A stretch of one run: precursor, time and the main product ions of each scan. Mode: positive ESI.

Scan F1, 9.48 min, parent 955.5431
# Vs, > 50 %
513.178,555.188,572.192,627.209,645.218
# S, 15–50 %
523.158,677.243
# M, 4–15 %
75.061,262.797,283.002,551.194,581.203,609.198,614.125,625.736,836.272

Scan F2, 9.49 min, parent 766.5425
# Vs, > 50 %
766.542
# S, 15–50 %
236.150,590.513
# M, 4–15 %
180.087
# W, ≤ 4 %
109.101,144.102,200.127,210.781,214.797,314.249,323.715,484.399,502.412,577.525,684.899

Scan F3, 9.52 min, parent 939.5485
# Vs, > 50 %
556.196,629.225
# S, 15–50 %
497.183
# M, 4–15 %
569.203
# W, ≤ 4 %
524.166

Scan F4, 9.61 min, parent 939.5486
# Vs, > 50 %
556.196,629.225
# S, 15–50 %
497.182
# M, 4–15 %
569.204
# W, ≤ 4 %
661.251

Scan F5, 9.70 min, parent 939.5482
# Vs, > 50 %
556.195,629.225
# S, 15–50 %
497.182
# M, 4–15 %
569.203,661.251

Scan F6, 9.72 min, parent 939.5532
# Vs, > 50 %
556.196,629.225
# S, 15–50 %
497.182
# M, 4–15 %
219.175,569.204,661.251

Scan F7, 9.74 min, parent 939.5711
# Vs, > 50 %
556.196,629.225
# S, 15–50 %
497.182
# M, 4–15 %
219.175,569.203,661.251

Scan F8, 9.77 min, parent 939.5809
# Vs, > 50 %
556.196,629.225
# S, 15–50 %
497.182
# M, 4–15 %
219.174,569.199,661.252

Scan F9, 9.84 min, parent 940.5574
# Vs, > 50 %
556.193,557.198,630.227
# S, 15–50 %
629.225
# M, 4–15 %
91.871,141.023,239.115,384.425,486.059,497.184,498.183,570.202,662.243

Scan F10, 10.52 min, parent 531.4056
# Vs, > 50 %
191.104
# S, 15–50 %
105.001,253.105
# M, 4–15 %
209.115
# W, ≤ 4 %
85.101

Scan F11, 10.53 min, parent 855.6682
# Vs, > 50 %
855.668
# S, 15–50 %
291.193,585.449
# M, 4–15 %
125.096,587.464,599.428,842.377
# W, ≤ 4 %
94.054,112.136,132.956

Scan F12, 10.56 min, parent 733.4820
# Vs, > 50 %
733.484
# S, 15–50 %
279.086,297.096
# M, 4–15 %
189.092,205.086,207.102,209.001,233.081,245.836,251.090,261.077,353.428,489.118,561.341,673.462

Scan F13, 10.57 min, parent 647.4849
# Vs, > 50 %
647.485
# M, 4–15 %
335.221,391.246
# W, ≤ 4 %
80.951,149.935,154.173,193.906,300.883

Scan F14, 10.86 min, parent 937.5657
# Vs, > 50 %
617.261
# S, 15–50 %
529.246
# M, 4–15 %
297.160,544.230,557.241,585.233,589.266,599.249,602.241,895.560
# W, ≤ 4 %
358.975,534.178,727.004,857.026

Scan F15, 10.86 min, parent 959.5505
# Vs, > 50 %
545.217,649.228
# S, 15–50 %
599.249,681.254,959.546
# M, 4–15 %
91.863,102.055,429.932,488.256,495.377,502.198,517.221,523.236,563.226,579.223,584.096,605.236

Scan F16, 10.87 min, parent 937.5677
# Vs, > 50 %
617.261
# S, 15–50 %
557.239
# M, 4–15 %
297.159,298.168,529.249,544.235,585.235,589.264,895.557
# W, ≤ 4 %
513.247

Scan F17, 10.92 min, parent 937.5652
# Vs, > 50 %
617.260
# S, 15–50 %
529.246
# M, 4–15 %
298.167,544.230,557.239,585.235,589.265,602.235,895.550

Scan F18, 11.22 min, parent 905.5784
# Vs, > 50 %
567.260,627.281,905.577
# S, 15–50 %
535.231,595.255,609.267,626.270
# M, 4–15 %
75.005,81.971,91.870,92.070,134.106,150.072,166.088,246.129,291.307,507.239,682.438,802.693

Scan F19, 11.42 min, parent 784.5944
# Vs, > 50 %
235.097,279.086,297.097
# S, 15–50 %
189.091,207.102,233.081,353.161
# M, 4–15 %
135.154,161.096,187.075,205.087,215.070,217.086,251.092,258.168,261.077,272.051,310.328,568.648

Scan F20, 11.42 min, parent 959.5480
# Vs, > 50 %
545.215,621.233
# S, 15–50 %
577.243,649.229,927.525
# M, 4–15 %
84.108,135.066,169.863,374.028,527.205,549.214

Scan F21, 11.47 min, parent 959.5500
# Vs, > 50 %
545.216,621.232
# S, 15–50 %
577.240,649.228,927.530
# M, 4–15 %
488.178,527.200,548.203,727.698,899.528

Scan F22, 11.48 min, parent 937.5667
# Vs, > 50 %
404.197,492.213,627.245,659.269
# S, 15–50 %
253.133,400.167,432.194,523.235,599.251
# M, 4–15 %
91.882,225.139,338.358,371.198,389.175,438.107,459.454,460.186,467.822,505.224,507.203,508.208,525.213,549.209,565.243,609.238,777.147

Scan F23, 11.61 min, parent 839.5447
# Vs, > 50 %
549.287,567.296,839.543
# S, 15–50 %
479.243,523.269,566.288
# M, 4–15 %
493.262,495.272,521.290,551.267,575.541,694.192,788.559

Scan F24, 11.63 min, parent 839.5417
# Vs, > 50 %
549.286,567.295,839.544
# S, 15–50 %
523.271,566.289
# M, 4–15 %
435.221,479.243,493.260,521.296,539.313

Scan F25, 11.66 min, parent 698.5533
# Vs, > 50 %
181.049,253.070
# S, 15–50 %
163.075,207.065,209.081,235.060,309.134
# M, 4–15 %
109.065,135.080,153.055,161.060,181.086,191.070,225.077,236.149,271.081,327.144
# W, ≤ 4 %
162.053,209.752,244.966,395.219,513.030

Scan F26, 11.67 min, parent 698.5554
# Vs, > 50 %
181.049,253.071
# S, 15–50 %
163.075,207.065,209.080,235.060,309.133
# M, 4–15 %
109.065,135.081,153.054,161.060,179.070,181.086,191.070,225.076,236.150,271.082,327.143
# W, ≤ 4 %
256.207,295.115,409.184,583.616

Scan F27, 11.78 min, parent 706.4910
# Vs, > 50 %
439.203,495.266,607.391
# S, 15–50 %
383.141,551.328,663.452
# M, 4–15 %
87.044,132.102,327.078
# W, ≤ 4 %
316.085,363.035

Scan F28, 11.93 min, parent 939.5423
# Vs, > 50 %
574.241
# S, 15–50 %
469.188,541.208,542.211,601.230,661.253
# M, 4–15 %
285.351,408.340,428.433,439.866,501.217,523.196,524.204,573.233,629.224,660.244,923.907

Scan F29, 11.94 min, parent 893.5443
# Vs, > 50 %
539.242
# S, 15–50 %
482.190,614.237,615.241
# M, 4–15 %
481.188,555.224
# W, ≤ 4 %
171.217,327.131,352.991,594.858

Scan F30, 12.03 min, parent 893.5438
# Vs, > 50 %
539.242,615.241
# S, 15–50 %
481.188,482.190,614.237
# M, 4–15 %
555.223,583.214,893.554
# W, ≤ 4 %
510.201

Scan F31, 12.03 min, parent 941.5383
# Vs, > 50 %
527.206
# S, 15–50 %
581.241
# M, 4–15 %
88.945,123.118,125.132,409.205,491.373,492.261,532.531,559.233,603.221,631.215,663.247,881.518,941.533
# W, ≤ 4 %
144.945

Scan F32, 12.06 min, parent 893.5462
# Vs, > 50 %
539.242
# S, 15–50 %
482.191,614.238,615.241
# M, 4–15 %
481.187,555.223,893.550
# W, ≤ 4 %
510.200,583.221

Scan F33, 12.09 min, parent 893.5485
# Vs, > 50 %
539.242
# S, 15–50 %
615.241
# M, 4–15 %
481.186,482.190,614.237,893.552
# W, ≤ 4 %
555.216

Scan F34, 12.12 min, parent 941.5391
# Vs, > 50 %
527.205
# S, 15–50 %
559.230,581.240
# M, 4–15 %
499.212,603.219,631.217,663.239,859.542,881.521,941.541

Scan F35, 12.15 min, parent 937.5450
# Vs, > 50 %
585.247
# M, 4–15 %
526.199,527.205,553.223,661.260,937.542
# W, ≤ 4 %
78.991,204.793,290.928,341.689,369.982,584.243

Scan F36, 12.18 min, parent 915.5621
# Vs, > 50 %
579.260,639.282
# S, 15–50 %
521.217,638.276,915.562
# M, 4–15 %
505.223,565.244,581.240,607.256,850.034
# W, ≤ 4 %
79.939,171.143,265.218,266.113,268.887,353.660,641.420

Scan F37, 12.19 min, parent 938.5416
# Vs, > 50 %
601.229
# S, 15–50 %
513.175,525.214,555.187,585.245,586.252
# M, 4–15 %
469.189,573.234,601.322,660.240,879.521,938.534
# W, ≤ 4 %
137.881,153.855,206.189,233.225,348.665,438.077,462.936

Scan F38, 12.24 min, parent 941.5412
# Vs, > 50 %
527.206,941.538
# S, 15–50 %
559.233,581.239,603.229,604.235,663.240,881.518
# M, 4–15 %
528.217,530.196,545.227,557.191,602.231,630.219,631.225,859.538
# W, ≤ 4 %
80.898,91.870,204.092,304.083,308.108,343.126,464.951

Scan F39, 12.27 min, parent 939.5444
# Vs, > 50 %
601.229,602.232
# S, 15–50 %
525.216,526.214,556.188,629.226
# M, 4–15 %
405.712,469.182,470.191,513.176,514.178,543.222,553.216,555.189,574.243,661.247
# W, ≤ 4 %
230.968,505.175,524.204

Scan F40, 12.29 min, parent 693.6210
# Vs, > 50 %
352.285,693.622
# S, 15–50 %
116.070
# M, 4–15 %
237.221,350.270,411.358
# W, ≤ 4 %
161.969,324.257,588.268

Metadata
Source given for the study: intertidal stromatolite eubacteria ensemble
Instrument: Q Exactive
Preparation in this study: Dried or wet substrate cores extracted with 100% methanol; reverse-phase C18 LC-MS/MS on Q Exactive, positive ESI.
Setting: Middle of pool
Time: day 2
Method: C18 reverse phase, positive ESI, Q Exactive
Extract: methanol (100%)
Core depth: 0-1cm
Material: stromatolite substrate core
Study: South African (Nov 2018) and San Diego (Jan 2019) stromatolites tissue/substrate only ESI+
